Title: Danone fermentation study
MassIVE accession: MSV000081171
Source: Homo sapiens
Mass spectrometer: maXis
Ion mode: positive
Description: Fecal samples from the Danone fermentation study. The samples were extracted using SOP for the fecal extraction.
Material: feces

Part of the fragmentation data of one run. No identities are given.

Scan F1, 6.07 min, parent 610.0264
(89.059,65)
(177.111,71)
(199.096,56)
(210.120,56)
(221.133,59)
(247.202,39)
(295.154,42)
(377.239,41)
(608.363,170)
(610.025,999)

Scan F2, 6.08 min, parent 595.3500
(89.059,116)
(133.085,101)
(221.135,47)
(265.160,40)
(323.847,39)
(407.205,35)
(495.257,61)
(592.035,39)
(593.692,107)
(595.349,999)

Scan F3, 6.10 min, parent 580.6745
(133.085,95)
(144.078,52)
(177.118,62)
(188.106,57)
(247.209,44)
(407.205,52)
(451.240,54)
(578.355,69)
(579.030,107)
(580.673,999)

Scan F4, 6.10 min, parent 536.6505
(89.059,95)
(121.066,56)
(124.081,56)
(127.147,62)
(133.086,102)
(188.106,99)
(534.336,84)
(534.843,78)
(534.977,84)
(536.648,999)

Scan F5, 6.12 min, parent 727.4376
(89.061,49)
(121.065,20)
(133.085,36)
(177.111,31)
(265.163,20)
(684.398,20)
(724.425,23)
(724.955,283)
(725.461,203)
(727.436,999)

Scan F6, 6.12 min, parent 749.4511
(89.060,60)
(133.087,66)
(144.079,34)
(177.112,32)
(221.140,24)
(291.226,31)
(359.294,23)
(746.971,377)
(747.465,251)
(749.451,999)

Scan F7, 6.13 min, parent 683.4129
(89.061,62)
(133.085,47)
(166.091,22)
(177.112,43)
(365.135,32)
(366.142,58)
(672.423,28)
(680.929,145)
(681.439,95)
(683.412,999)

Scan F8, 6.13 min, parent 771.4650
(89.060,54)
(147.079,41)
(177.108,33)
(247.203,43)
(705.925,39)
(760.469,33)
(768.987,336)
(769.410,37)
(769.486,320)
(771.468,999)

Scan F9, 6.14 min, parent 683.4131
(89.060,50)
(133.085,43)
(177.112,32)
(338.106,44)
(365.134,42)
(366.142,29)
(672.420,33)
(680.937,166)
(681.439,161)
(683.410,999)

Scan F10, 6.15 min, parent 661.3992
(85.102,21)
(133.085,53)
(365.136,24)
(451.233,20)
(650.409,36)
(650.906,34)
(651.406,23)
(658.917,220)
(659.423,145)
(661.398,999)

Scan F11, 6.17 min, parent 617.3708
(89.060,39)
(133.084,57)
(221.140,37)
(337.106,158)
(338.107,51)
(606.382,51)
(606.885,35)
(614.893,147)
(615.392,124)
(617.371,999)

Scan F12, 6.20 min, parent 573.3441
(80.059,22)
(133.085,70)
(177.112,22)
(337.104,28)
(499.288,22)
(562.356,53)
(570.330,27)
(570.862,45)
(571.360,107)
(573.346,999)

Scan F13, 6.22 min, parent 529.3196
(85.104,55)
(89.058,47)
(127.150,44)
(387.237,39)
(507.292,34)
(518.348,44)
(526.835,34)
(526.864,45)
(527.335,45)
(529.318,999)

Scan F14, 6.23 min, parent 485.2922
(85.102,130)
(133.084,105)
(163.111,58)
(168.936,56)
(412.722,59)
(424.796,58)
(453.292,75)
(482.298,96)
(483.361,111)
(485.288,999)

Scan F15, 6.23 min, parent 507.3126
(133.087,999)
(211.096,399)
(233.080,411)
(243.115,344)
(311.705,344)
(391.291,344)
(401.266,522)
(475.258,377)
(486.297,355)
(505.349,732)

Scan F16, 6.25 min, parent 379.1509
(85.099,68)
(93.076,116)
(218.173,85)
(279.230,96)
(322.109,71)
(345.247,71)
(353.205,102)
(359.211,68)
(377.263,102)
(379.152,999)

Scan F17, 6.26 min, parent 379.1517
(121.028,75)
(255.181,73)
(293.911,73)
(319.226,207)
(331.317,86)
(338.046,67)
(341.248,78)
(343.207,70)
(363.123,70)
(379.154,999)

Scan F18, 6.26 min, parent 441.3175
(125.097,110)
(142.949,173)
(178.997,102)
(319.228,139)
(331.852,99)
(356.277,93)
(385.182,184)
(425.275,102)
(439.224,99)
(441.319,999)

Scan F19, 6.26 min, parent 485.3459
(89.059,123)
(150.932,105)
(215.170,126)
(248.092,99)
(385.188,132)
(417.265,147)
(467.271,105)
(483.264,186)
(483.302,102)
(485.344,999)

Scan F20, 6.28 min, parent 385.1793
(81.068,59)
(145.098,70)
(187.153,59)
(223.071,70)
(239.123,68)
(276.248,77)
(324.873,56)
(341.216,89)
(347.043,54)
(385.177,999)

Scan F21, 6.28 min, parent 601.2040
(159.092,39)
(173.141,41)
(233.080,99)
(266.155,39)
(318.224,58)
(337.107,63)
(380.168,37)
(381.093,74)
(598.352,37)
(601.210,999)

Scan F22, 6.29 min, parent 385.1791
(107.085,40)
(159.010,41)
(238.916,51)
(323.896,35)
(334.013,51)
(341.172,44)
(342.223,51)
(369.179,54)
(383.234,35)
(385.179,999)

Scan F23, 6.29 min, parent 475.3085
(85.103,49)
(166.088,56)
(177.110,103)
(276.167,47)
(318.207,42)
(341.197,47)
(434.169,43)
(441.779,46)
(473.337,617)
(475.307,999)

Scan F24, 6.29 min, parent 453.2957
(113.133,69)
(156.112,89)
(173.088,67)
(177.123,63)
(355.260,72)
(385.185,302)
(386.189,95)
(419.221,74)
(451.282,91)
(453.294,999)

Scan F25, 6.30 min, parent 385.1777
(133.082,26)
(167.081,25)
(215.100,46)
(274.710,34)
(326.937,25)
(342.219,27)
(353.193,25)
(360.233,24)
(383.311,63)
(385.179,999)

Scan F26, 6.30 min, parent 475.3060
(85.098,58)
(133.085,68)
(165.087,55)
(188.100,58)
(440.296,62)
(459.366,48)
(464.793,54)
(473.269,135)
(473.345,999)
(475.306,854)

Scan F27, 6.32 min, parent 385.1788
(151.105,20)
(217.076,17)
(236.089,16)
(284.894,17)
(319.287,19)
(342.222,18)
(383.163,24)
(383.245,19)
(383.329,15)
(385.178,999)

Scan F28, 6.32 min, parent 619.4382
(89.061,52)
(125.990,29)
(133.084,64)
(145.103,28)
(287.148,27)
(385.177,28)
(616.368,33)
(617.424,323)
(617.872,70)
(619.441,999)

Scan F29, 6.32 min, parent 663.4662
(173.142,30)
(184.073,421)
(185.076,55)
(228.134,39)
(660.430,33)
(661.391,68)
(661.451,329)
(661.658,26)
(661.911,65)
(663.465,999)

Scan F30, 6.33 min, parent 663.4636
(184.073,143)
(186.909,26)
(319.222,17)
(323.258,24)
(385.181,16)
(473.368,14)
(505.141,15)
(661.450,244)
(661.872,15)
(663.466,999)

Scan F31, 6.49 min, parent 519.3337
(85.100,23)
(89.060,51)
(133.087,48)
(210.119,27)
(417.239,24)
(508.345,36)
(508.853,32)
(516.855,36)
(517.371,35)
(519.334,999)

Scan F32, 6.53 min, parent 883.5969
(85.100,7)
(89.061,13)
(879.648,27)
(880.665,12)
(881.448,5)
(881.647,9)
(883.597,999)

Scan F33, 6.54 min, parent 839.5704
(89.060,7)
(133.083,7)
(835.623,23)
(836.617,14)
(837.628,5)
(839.571,999)

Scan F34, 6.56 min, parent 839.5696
(501.250,6)
(835.615,25)
(836.624,11)
(839.571,999)

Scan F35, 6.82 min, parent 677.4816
(159.122,25)
(337.102,105)
(347.046,25)
(365.092,30)
(365.135,194)
(366.140,52)
(674.775,27)
(675.317,30)
(675.461,28)
(677.480,999)

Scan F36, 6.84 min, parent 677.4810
(89.051,25)
(337.105,163)
(338.104,39)
(365.137,198)
(366.139,77)
(367.143,26)
(674.396,31)
(675.329,46)
(675.476,55)
(677.481,999)

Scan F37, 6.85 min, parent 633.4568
(132.989,15)
(226.947,17)
(311.253,24)
(317.725,16)
(337.096,19)
(347.272,15)
(452.172,16)
(630.242,39)
(631.432,55)
(633.456,999)

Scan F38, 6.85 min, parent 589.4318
(107.084,18)
(135.116,15)
(173.919,15)
(177.104,15)
(390.924,15)
(409.330,16)
(586.468,24)
(587.212,22)
(587.419,29)
(589.427,999)

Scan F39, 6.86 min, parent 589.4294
(109.076,15)
(133.080,15)
(140.061,15)
(277.222,16)
(333.248,24)
(531.311,18)
(581.389,15)
(587.411,25)
(587.492,14)
(589.430,999)

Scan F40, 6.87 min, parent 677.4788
(164.933,34)
(187.970,27)
(337.109,194)
(338.106,28)
(365.136,263)
(366.133,43)
(399.250,23)
(674.403,24)
(675.398,28)
(677.483,999)

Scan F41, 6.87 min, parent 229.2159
(85.098,166)
(89.060,118)
(103.079,109)
(105.032,95)
(121.097,69)
(131.100,73)
(153.126,90)
(187.174,69)
(212.103,69)
(229.214,999)

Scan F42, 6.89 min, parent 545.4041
(85.101,14)
(241.163,15)
(247.019,20)
(331.247,15)
(337.107,46)
(338.114,16)
(405.232,14)
(542.836,16)
(543.386,23)
(545.404,999)

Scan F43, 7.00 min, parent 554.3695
(81.073,35)
(273.189,45)
(280.152,42)
(315.290,49)
(337.098,57)
(515.284,37)
(551.380,53)
(552.318,46)
(552.654,53)
(554.374,999)

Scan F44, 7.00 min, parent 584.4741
(93.074,172)
(166.915,135)
(182.087,123)
(389.725,135)
(520.364,139)
(544.798,135)
(567.444,336)
(568.469,156)
(581.313,147)
(584.468,999)

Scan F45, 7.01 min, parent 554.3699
(97.099,69)
(117.092,85)
(138.855,102)
(139.075,55)
(187.125,61)
(305.055,57)
(337.112,63)
(342.240,69)
(551.632,65)
(554.377,999)

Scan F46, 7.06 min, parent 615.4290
(109.103,72)
(287.175,101)
(337.094,75)
(369.279,82)
(416.255,80)
(575.363,72)
(600.481,94)
(613.392,82)
(613.435,89)
(615.424,999)

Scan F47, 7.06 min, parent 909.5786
(164.920,40)
(254.900,53)
(315.084,49)
(337.101,53)
(415.217,53)
(519.243,39)
(863.578,252)
(905.680,39)
(907.544,96)
(909.578,999)

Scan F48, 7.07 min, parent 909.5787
(158.964,93)
(186.906,77)
(226.950,136)
(650.973,59)
(863.580,156)
(906.521,71)
(906.623,78)
(907.533,91)
(907.585,133)
(909.578,999)

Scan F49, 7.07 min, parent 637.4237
(135.119,57)
(168.105,56)
(226.946,74)
(238.855,57)
(325.195,81)
(337.113,118)
(633.453,238)
(634.457,999)
(635.473,241)
(637.432,504)

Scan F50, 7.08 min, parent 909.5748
(222.891,44)
(226.959,61)
(437.193,51)
(829.740,48)
(848.941,46)
(863.572,70)
(864.559,79)
(907.213,43)
(907.546,76)
(909.581,999)

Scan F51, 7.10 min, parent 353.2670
(80.948,53)
(117.077,45)
(147.081,58)
(218.939,163)
(233.078,45)
(244.047,50)
(331.305,193)
(351.212,48)
(353.265,999)

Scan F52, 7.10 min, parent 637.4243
(226.949,78)
(336.110,92)
(337.100,168)
(384.251,69)
(492.531,69)
(633.455,159)
(634.459,247)
(635.465,166)
(635.754,80)
(637.426,999)

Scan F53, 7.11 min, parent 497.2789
(80.952,111)
(133.085,148)
(158.963,131)
(223.099,114)
(235.211,114)
(305.157,148)
(494.564,537)
(495.344,315)
(495.579,225)
(497.285,999)

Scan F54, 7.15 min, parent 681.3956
(337.104,571)
(338.108,212)
(339.122,121)
(365.139,999)
(366.142,323)
(367.145,113)
(613.400,125)
(677.478,291)
(678.483,759)
(679.475,196)

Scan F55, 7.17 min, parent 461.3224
(133.103,87)
(185.117,39)
(251.162,33)
(256.970,50)
(457.833,40)
(458.355,313)
(458.780,33)
(458.811,58)
(459.355,99)
(461.325,999)

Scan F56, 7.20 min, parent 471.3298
(123.106,60)
(157.106,84)
(206.204,72)
(307.110,104)
(363.173,96)
(410.338,60)
(419.204,80)
(468.369,66)
(469.316,134)
(471.330,999)

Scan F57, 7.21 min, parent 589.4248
(176.066,37)
(177.115,59)
(197.131,36)
(277.167,34)
(411.320,38)
(411.366,107)
(429.370,51)
(519.252,31)
(587.913,40)
(589.431,999)

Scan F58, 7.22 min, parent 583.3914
(117.089,61)
(186.126,55)
(249.160,37)
(289.185,32)
(337.101,37)
(431.293,38)
(520.720,34)
(581.383,35)
(581.423,55)
(583.393,999)

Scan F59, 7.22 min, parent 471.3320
(114.049,64)
(225.081,57)
(241.279,59)
(245.233,51)
(363.173,76)
(395.187,51)
(453.356,60)
(468.433,92)
(469.321,172)
(471.331,999)

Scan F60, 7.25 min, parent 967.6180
(142.033,73)
(244.189,61)
(420.875,75)
(499.386,77)
(878.876,63)
(921.607,61)
(922.590,98)
(963.628,69)
(965.592,82)
(967.624,999)

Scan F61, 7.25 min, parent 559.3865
(185.130,92)
(191.178,92)
(277.190,119)
(326.300,122)
(337.121,101)
(357.200,104)
(455.492,98)
(521.310,150)
(556.376,101)
(559.386,999)

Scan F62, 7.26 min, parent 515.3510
(128.959,946)
(169.143,438)
(287.953,596)
(430.178,438)
(450.257,596)
(505.347,543)
(512.373,561)
(513.264,631)
(513.354,999)
(513.412,508)

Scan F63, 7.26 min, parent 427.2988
(93.074,219)
(128.955,226)
(145.098,178)
(146.133,287)
(222.140,164)
(243.216,192)
(354.283,164)
(411.327,212)
(425.222,287)
(425.284,999)

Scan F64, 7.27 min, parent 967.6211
(226.952,77)
(362.933,43)
(796.419,36)
(887.992,41)
(919.782,35)
(921.623,174)
(923.665,43)
(963.659,54)
(964.668,48)
(967.613,999)

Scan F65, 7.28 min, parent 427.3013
(119.074,41)
(171.115,37)
(177.072,39)
(215.182,39)
(303.188,37)
(381.275,59)
(413.332,44)
(425.246,112)
(425.289,680)
(427.305,999)

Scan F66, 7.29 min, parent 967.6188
(226.952,62)
(288.853,46)
(428.805,82)
(449.270,50)
(553.277,46)
(747.776,59)
(921.624,61)
(922.604,54)
(963.669,88)
(967.621,999)

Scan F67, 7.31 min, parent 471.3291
(128.952,60)
(258.164,64)
(277.218,78)
(337.105,62)
(339.198,55)
(404.980,67)
(453.352,64)
(468.372,83)
(469.237,62)
(471.327,999)

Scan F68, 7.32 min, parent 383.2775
(129.073,86)
(163.104,58)
(225.169,47)
(314.979,55)
(363.285,53)
(366.287,58)
(367.324,55)
(381.301,55)
(381.324,55)
(383.277,999)

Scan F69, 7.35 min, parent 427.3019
(175.146,55)
(187.155,44)
(202.169,53)
(215.178,51)
(231.208,59)
(293.123,46)
(409.346,44)
(425.309,48)
(425.372,89)
(427.306,999)

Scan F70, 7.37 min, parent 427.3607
(133.084,426)
(141.127,409)
(145.098,573)
(161.129,999)
(182.152,442)
(203.190,639)
(271.236,491)
(312.864,524)
(411.362,540)
(425.305,524)

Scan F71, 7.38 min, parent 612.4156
(175.134,87)
(226.951,97)
(244.164,71)
(399.743,66)
(429.364,66)
(609.423,130)
(609.888,84)
(609.928,87)
(610.423,67)
(612.414,999)

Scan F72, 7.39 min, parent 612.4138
(80.950,26)
(244.169,43)
(337.100,52)
(601.430,32)
(604.596,27)
(609.349,26)
(609.401,65)
(610.302,25)
(610.433,35)
(612.416,999)

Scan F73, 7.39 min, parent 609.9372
(123.122,358)
(200.952,669)
(254.912,584)
(337.105,330)
(429.375,424)
(441.314,481)
(484.558,368)
(598.471,471)
(601.924,386)
(608.373,999)

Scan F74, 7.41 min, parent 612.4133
(117.089,20)
(186.132,35)
(215.151,26)
(337.104,20)
(608.880,23)
(609.148,25)
(609.360,31)
(609.408,20)
(610.437,27)
(612.417,999)

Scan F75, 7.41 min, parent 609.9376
(117.093,331)
(173.122,253)
(201.170,253)
(215.144,570)
(251.234,331)
(337.107,309)
(575.328,267)
(607.394,267)
(607.440,239)
(608.377,999)

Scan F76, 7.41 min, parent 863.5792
(87.041,351)
(121.104,308)
(226.960,638)
(259.016,308)
(322.896,319)
(538.894,340)
(750.486,319)
(799.453,468)
(814.120,351)
(862.011,999)

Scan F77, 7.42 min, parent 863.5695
(128.958,52)
(158.968,51)
(226.946,86)
(535.358,59)
(817.579,72)
(839.525,51)
(858.108,51)
(861.528,54)
(861.605,71)
(863.570,999)

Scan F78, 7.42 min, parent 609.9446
(117.086,301)
(158.963,204)
(186.115,261)
(244.170,301)
(302.214,227)
(331.204,505)
(359.018,199)
(472.905,267)
(607.423,244)
(608.374,999)

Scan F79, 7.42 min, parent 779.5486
(184.084,115)
(226.954,137)
(235.215,67)
(327.163,67)
(337.101,97)
(419.746,71)
(646.850,67)
(775.451,182)
(777.531,107)
(779.552,999)

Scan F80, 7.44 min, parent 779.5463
(142.948,88)
(177.166,77)
(215.129,73)
(228.899,80)
(268.971,71)
(337.104,130)
(776.481,147)
(777.389,88)
(777.573,82)
(779.550,999)

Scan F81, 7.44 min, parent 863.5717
(90.977,166)
(244.871,104)
(506.800,107)
(520.319,104)
(563.351,101)
(701.331,107)
(818.562,124)
(859.582,143)
(860.562,124)
(863.570,999)

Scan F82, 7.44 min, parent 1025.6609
(158.963,80)
(226.952,169)
(337.102,89)
(420.902,97)
(514.080,68)
(531.314,65)
(752.778,63)
(821.552,63)
(856.834,63)
(1025.656,999)

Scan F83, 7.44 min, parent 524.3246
(184.895,114)
(227.129,104)
(337.124,131)
(438.235,100)
(481.344,111)
(501.334,114)
(521.314,104)
(522.553,100)
(522.596,325)
(524.323,999)

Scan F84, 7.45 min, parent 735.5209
(162.964,50)
(264.928,99)
(337.103,135)
(387.177,62)
(496.893,50)
(526.693,54)
(732.398,50)
(732.558,50)
(733.481,65)
(735.527,999)

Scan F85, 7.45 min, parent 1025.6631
(87.046,61)
(158.962,56)
(217.145,38)
(226.953,64)
(288.848,42)
(395.211,45)
(979.658,102)
(980.648,51)
(1021.717,39)
(1025.667,999)

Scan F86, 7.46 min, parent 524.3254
(87.042,54)
(104.996,61)
(143.078,87)
(229.140,59)
(481.333,65)
(481.388,63)
(482.330,54)
(521.391,55)
(522.595,176)
(524.326,999)

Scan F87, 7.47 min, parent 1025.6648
(90.979,28)
(158.961,29)
(337.144,29)
(559.124,28)
(633.323,28)
(933.739,33)
(957.480,31)
(1021.657,28)
(1021.718,67)
(1025.659,999)

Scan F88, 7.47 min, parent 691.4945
(90.980,79)
(205.142,61)
(226.954,118)
(264.966,59)
(291.188,66)
(384.857,61)
(420.884,107)
(567.264,61)
(685.424,59)
(691.501,999)

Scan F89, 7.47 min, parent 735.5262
(141.158,126)
(216.923,119)
(226.952,282)
(298.896,150)
(337.115,187)
(465.787,122)
(486.382,139)
(732.161,126)
(733.530,177)
(735.527,999)

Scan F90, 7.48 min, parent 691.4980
(89.060,39)
(158.977,41)
(243.116,35)
(337.112,38)
(339.188,35)
(420.900,51)
(686.918,40)
(688.418,46)
(689.458,77)
(691.497,999)

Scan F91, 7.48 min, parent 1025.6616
(87.045,62)
(144.920,42)
(158.965,63)
(218.919,42)
(923.649,42)
(979.668,111)
(981.673,43)
(1002.638,63)
(1021.698,63)
(1025.663,999)

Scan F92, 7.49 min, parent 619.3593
(140.070,86)
(184.891,119)
(366.842,105)
(393.235,145)
(401.288,142)
(553.322,115)
(616.354,109)
(616.451,115)
(617.456,132)
(619.364,999)

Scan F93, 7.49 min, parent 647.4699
(337.106,886)
(338.110,213)
(445.318,51)
(476.312,42)
(641.419,70)
(641.905,45)
(644.388,42)
(645.396,57)
(645.430,73)
(647.471,999)

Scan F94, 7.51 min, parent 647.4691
(123.041,59)
(147.106,52)
(337.010,61)
(337.105,999)
(338.105,132)
(537.833,59)
(598.380,54)
(641.408,71)
(645.421,56)
(647.472,771)

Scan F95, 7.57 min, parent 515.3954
(143.036,66)
(200.121,45)
(239.106,62)
(323.893,35)
(345.216,39)
(449.133,37)
(456.911,41)
(504.366,45)
(513.365,103)
(515.391,999)

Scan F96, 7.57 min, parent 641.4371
(164.935,64)
(226.968,75)
(445.305,46)
(595.491,47)
(608.374,54)
(628.434,51)
(631.253,46)
(639.243,50)
(639.435,178)
(641.438,999)

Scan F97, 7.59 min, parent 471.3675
(109.102,27)
(170.965,27)
(181.842,38)
(193.093,29)
(200.949,31)
(330.210,34)
(426.329,47)
(438.343,28)
(469.330,39)
(471.367,999)

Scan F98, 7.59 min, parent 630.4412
(117.091,218)
(118.098,222)
(175.130,272)
(186.125,999)
(233.177,350)
(244.167,245)
(309.285,227)
(597.341,250)
(619.392,313)
(627.467,209)

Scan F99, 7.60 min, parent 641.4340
(147.120,26)
(186.124,21)
(215.144,64)
(301.214,25)
(337.098,22)
(371.239,28)
(437.194,30)
(638.943,28)
(639.455,49)
(641.434,999)

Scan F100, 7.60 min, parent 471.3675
(120.989,63)
(204.989,68)
(215.174,63)
(313.258,58)
(338.988,58)
(452.345,58)
(454.221,58)
(469.341,139)
(469.390,158)
(471.366,999)
